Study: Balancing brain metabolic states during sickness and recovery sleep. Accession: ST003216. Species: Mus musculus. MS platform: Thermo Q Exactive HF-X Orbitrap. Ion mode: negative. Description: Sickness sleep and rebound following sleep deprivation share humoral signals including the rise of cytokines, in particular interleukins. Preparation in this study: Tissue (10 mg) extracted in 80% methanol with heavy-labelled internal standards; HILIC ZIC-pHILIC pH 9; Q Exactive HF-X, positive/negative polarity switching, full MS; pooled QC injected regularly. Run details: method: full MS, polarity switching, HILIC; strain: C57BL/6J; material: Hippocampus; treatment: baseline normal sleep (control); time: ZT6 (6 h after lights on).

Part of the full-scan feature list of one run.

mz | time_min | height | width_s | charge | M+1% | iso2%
115.0764 | 12.61 | 4.5e6 | 9 | - | - | -
219.1753 | 12.61 | 4.0e6 | 29 | - | - | -
174.9529 | 12.61 | 2.0e6 | 11 | - | - | -
84.0090 | 12.61 | 1.4e6 | 4 | - | - | -
166.9936 | 12.61 | 1.2e6 | 16 | - | - | -
93.0012 | 12.61 | 9.4e5 | 113 | - | - | -
156.9427 | 12.61 | 6.0e5 | 8 | - | - | -
350.9103 | 12.61 | 5.3e5 | 40 | - | - | -
534.8704 | 12.61 | 4.0e5 | 120 | - | - | -
165.0408 | 12.61 | 3.9e5 | 7 | - | - | -
157.1232 | 12.63 | 4.6e6 | 30 | - | - | -
87.0451 | 12.63 | 3.3e6 | 26 | - | - | -
129.0920 | 12.63 | 2.4e6 | 4 | - | - | -
121.0294 | 12.67 | 4.0e6 | 11 | - | - | -
159.5274 | 12.69 | 3.8e5 | 10 | - | - | -
101.0607 | 12.71 | 4.1e6 | 13 | - | - | -
496.0263 | 12.71 | 2.4e6 | 9 | 1 | 14 | -
320.0621 | 12.71 | 2.3e6 | 9 | 1 | 10 | -
302.0516 | 12.71 | 7.7e5 | 9 | 1 | 17 | -
110.0246 | 12.71 | 3.6e5 | 9 | - | - | -
219.1753 | 12.72 | 4.2e6 | 10 | - | - | -
240.0513 | 12.72 | 4.9e5 | 9 | - | - | -
134.0471 | 12.74 | 1.5e6 | 31 | - | - | -
156.9624 | 12.76 | 4.3e5 | 10 | - | - | -
93.0345 | 12.78 | 3.9e6 | 8 | - | - | -
143.1076 | 12.78 | 3.3e6 | 16 | - | - | -
96.9695 | 12.78 | 3.2e6 | 15 | - | - | -
129.0920 | 12.78 | 2.5e6 | 15 | - | - | -
112.0515 | 12.78 | 2.3e6 | 13 | - | - | -
174.9692 | 12.78 | 4.4e5 | 8 | - | - | -
174.9760 | 12.82 | 1.2e6 | 15 | - | - | -
237.9076 | 12.82 | 7.0e5 | 11 | - | - | -
158.9502 | 12.82 | 6.4e5 | 179 | - | - | -
115.0763 | 12.84 | 4.7e6 | 15 | - | - | -
218.8984 | 12.84 | 3.8e5 | 13 | - | - | -
84.0090 | 12.86 | 1.7e6 | 18 | 1 | 6 | -
174.9526 | 12.86 | 1.7e6 | 39 | - | - | -
156.9305 | 12.89 | 4.4e5 | 10 | - | - | -
93.0345 | 12.91 | 4.3e6 | 10 | - | - | -
138.0195 | 12.91 | 3.7e6 | 11 | - | - | -
112.0515 | 12.91 | 2.1e6 | 6 | - | - | -
73.0294 | 12.91 | 1.9e6 | 7 | - | - | -
156.9423 | 12.91 | 4.6e5 | 27 | - | - | -
214.9366 | 12.93 | 1.9e6 | 16 | - | - | -
174.9521 | 12.93 | 1.8e6 | 36 | - | - | -
174.9698 | 12.93 | 4.1e5 | 15 | - | - | -
890.7867 | 12.93 | 3.5e5 | 40 | - | - | -
156.9627 | 12.93 | 3.5e5 | 8 | - | - | -
171.1390 | 12.95 | 1.7e6 | 205 | - | - | -
179.0559 | 12.97 | 1.3e6 | 47 | - | - | -
165.0192 | 12.97 | 4.0e5 | 25 | - | - | -
112.9372 | 12.99 | 1.0e6 | 11 | - | - | -
121.0294 | 13.00 | 4.4e6 | 15 | - | - | -
87.0451 | 13.00 | 3.1e6 | 7 | - | - | -
129.0920 | 13.00 | 2.5e6 | 7 | - | - | -
112.0515 | 13.00 | 2.4e6 | 7 | - | - | -
288.9011 | 13.00 | 3.3e5 | 12 | - | - | -
143.1076 | 13.02 | 3.4e6 | 22 | - | - | -
174.9379 | 13.02 | 1.4e6 | 28 | - | - | -
129.0920 | 13.06 | 2.4e6 | 3 | - | - | -
121.0294 | 13.08 | 4.2e6 | 6 | - | - | -
84.0090 | 13.08 | 1.8e6 | 8 | - | - | -
317.8738 | 13.08 | 1.2e6 | 10 | - | - | -
93.0345 | 13.14 | 4.0e6 | 17 | - | - | -
219.1753 | 13.14 | 3.7e6 | 24 | - | - | -
176.9606 | 13.14 | 2.6e6 | 9 | - | - | -
73.0294 | 13.14 | 1.9e6 | 21 | - | - | -
174.9744 | 13.17 | 1.2e6 | 12 | - | - | -
121.0294 | 13.19 | 4.2e6 | 6 | - | - | -
87.0451 | 13.19 | 3.3e6 | 11 | - | - | -
89.0243 | 13.19 | 1.1e6 | 25 | - | - | -
101.0243 | 13.19 | 7.0e5 | 113 | - | - | -
171.1390 | 13.21 | 1.6e6 | 9 | - | - | -
165.0191 | 13.21 | 3.1e5 | 7 | - | - | -
101.0607 | 13.23 | 4.3e6 | 34 | - | - | -
174.9441 | 13.23 | 3.3e5 | 13 | - | - | -
174.9751 | 13.25 | 1.4e6 | 7 | - | - | -
166.9936 | 13.25 | 1.2e6 | 29 | - | - | -
156.9426 | 13.25 | 5.2e5 | 28 | - | - | -
156.9622 | 13.25 | 4.3e5 | 9 | - | - | -
219.1753 | 13.27 | 3.7e6 | 9 | - | - | -
176.9606 | 13.27 | 2.5e6 | 10 | - | - | -
358.9063 | 13.29 | 7.7e5 | 246 | - | - | -
350.9732 | 13.29 | 3.1e5 | 21 | - | - | -
96.9695 | 13.30 | 3.0e6 | 27 | - | - | -
73.0294 | 13.30 | 2.0e6 | 12 | - | - | -
171.1390 | 13.30 | 1.7e6 | 13 | - | - | -
134.0471 | 13.30 | 1.5e6 | 52 | 1 | 7 | -
174.9635 | 13.30 | 5.0e5 | 16 | - | - | -
94.9902 | 13.32 | 4.1e6 | 8 | - | - | -
87.0450 | 13.32 | 3.4e6 | 19 | - | - | -
214.9366 | 13.32 | 1.9e6 | 52 | - | - | -
174.9390 | 13.34 | 1.1e6 | 7 | - | - | -
93.0012 | 13.34 | 9.9e5 | 47 | - | - | -
350.9081 | 13.34 | 4.5e5 | 16 | - | - | -
397.8399 | 13.34 | 4.0e5 | 8 | - | - | -
174.9527 | 13.36 | 1.1e6 | 7 | - | - | -
121.0293 | 13.38 | 4.4e6 | 15 | - | - | -
112.0515 | 13.38 | 2.1e6 | 24 | - | - | -
174.9374 | 13.38 | 1.3e6 | 11 | - | - | -
